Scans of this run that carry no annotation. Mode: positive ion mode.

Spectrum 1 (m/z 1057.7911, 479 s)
peaks = {
    511.403: 1694,
    512.433: 1144,
    528.507: 383,
    529.422: 10000,
    530.418: 6470,
    543.391: 595,
    544.435: 397,
    632.472: 2358,
    633.490: 1881
}

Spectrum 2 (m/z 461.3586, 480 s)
peaks = {
    104.970: 3411,
    149.105: 6470,
    205.094: 2181,
    256.122: 1570,
    278.193: 1201,
    325.738: 1945,
    328.289: 7876,
    331.141: 1735,
    334.414: 1852,
    339.186: 3145,
    344.710: 1643,
    359.014: 1859,
    361.163: 6665,
    377.371: 2211,
    383.259: 1384,
    402.129: 2118,
    405.267: 1398,
    425.282: 2433,
    429.337: 1321,
    443.323: 10000,
    452.838: 2125,
    458.145: 1311
}

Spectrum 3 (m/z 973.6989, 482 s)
peaks = {
    346.306: 1531,
    469.297: 1779,
    486.687: 682,
    487.357: 10000
}

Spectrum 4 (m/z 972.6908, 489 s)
peaks = {
    345.357: 1497,
    346.327: 1610,
    468.359: 1564,
    469.394: 1938,
    486.312: 10000,
    487.362: 9629
}

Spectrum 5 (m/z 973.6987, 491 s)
peaks = {
    346.230: 1556,
    347.250: 1151,
    426.466: 217,
    469.322: 2045,
    470.286: 1929,
    486.355: 800,
    487.290: 8843,
    488.311: 10000
}

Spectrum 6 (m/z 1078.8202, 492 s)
peaks = {
    231.012: 6079,
    233.041: 1582,
    288.917: 6831,
    291.130: 3047,
    305.151: 944,
    331.276: 1039,
    347.088: 4749,
    405.359: 3167,
    407.191: 2263,
    425.185: 2712,
    465.349: 2108,
    483.228: 1483,
    523.239: 1537,
    541.253: 2615,
    581.430: 1753,
    599.510: 1511,
    639.627: 1246,
    657.457: 1593,
    773.561: 1388,
    1060.550: 2888,
    1061.228: 2607,
    1061.829: 10000
}

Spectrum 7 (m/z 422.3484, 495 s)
peaks = {
    125.000: 2514,
    134.166: 815,
    182.129: 715,
    184.073: 2350,
    208.072: 755,
    216.183: 730,
    237.141: 889,
    252.125: 749,
    254.784: 847,
    255.232: 10000,
    281.743: 892,
    311.886: 788,
    329.372: 840,
    408.773: 910,
    408.976: 854
}

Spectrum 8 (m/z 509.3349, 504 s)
peaks = {
    448.261: 9785,
    448.957: 390,
    453.300: 336,
    466.247: 10000,
    466.855: 289,
    491.323: 1663
}

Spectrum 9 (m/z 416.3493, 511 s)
peaks = {
    163.167: 575,
    170.140: 890,
    176.854: 923,
    248.140: 747,
    281.309: 611,
    291.280: 10000,
    294.208: 850,
    296.082: 1688,
    297.257: 1450,
    310.219: 1395,
    321.997: 500,
    356.178: 5264,
    358.325: 2382,
    360.375: 753,
    361.362: 528,
    362.331: 672,
    368.187: 635,
    374.305: 750,
    380.249: 6084,
    381.334: 1705,
    398.379: 6934,
    399.315: 2264
}

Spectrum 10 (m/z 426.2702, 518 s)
peaks = {
    105.095: 702,
    106.131: 707,
    225.088: 1594,
    226.093: 3186,
    227.104: 1926,
    301.141: 1461,
    302.131: 7788,
    303.136: 10000,
    330.074: 441,
    331.158: 1057
}

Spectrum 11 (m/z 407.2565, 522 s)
peaks = {
    95.133: 218,
    109.062: 1759,
    112.971: 201,
    126.934: 7217,
    164.972: 10000,
    168.946: 801,
    182.971: 2910,
    225.246: 713,
    281.195: 1627,
    389.267: 567,
    392.238: 276
}

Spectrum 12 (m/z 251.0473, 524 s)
peaks = {
    109.130: 378,
    117.126: 1998,
    123.159: 484,
    132.118: 347,
    135.067: 573,
    139.115: 451,
    149.065: 601,
    151.045: 934,
    163.027: 724,
    167.132: 643,
    181.107: 1136,
    187.071: 481,
    192.871: 261,
    195.126: 1278,
    205.049: 903,
    207.051: 726,
    209.045: 1246,
    213.148: 814,
    215.198: 854,
    223.281: 1453,
    233.214: 10000,
    234.041: 1475
}

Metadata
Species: Homo sapiens
Instrument: LTQ Orbitrap Velos
Preparation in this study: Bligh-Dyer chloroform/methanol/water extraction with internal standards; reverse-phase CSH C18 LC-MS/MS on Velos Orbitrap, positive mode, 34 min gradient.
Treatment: mock infection
Material: cells
Strain: HEK293T-ACE2
Study: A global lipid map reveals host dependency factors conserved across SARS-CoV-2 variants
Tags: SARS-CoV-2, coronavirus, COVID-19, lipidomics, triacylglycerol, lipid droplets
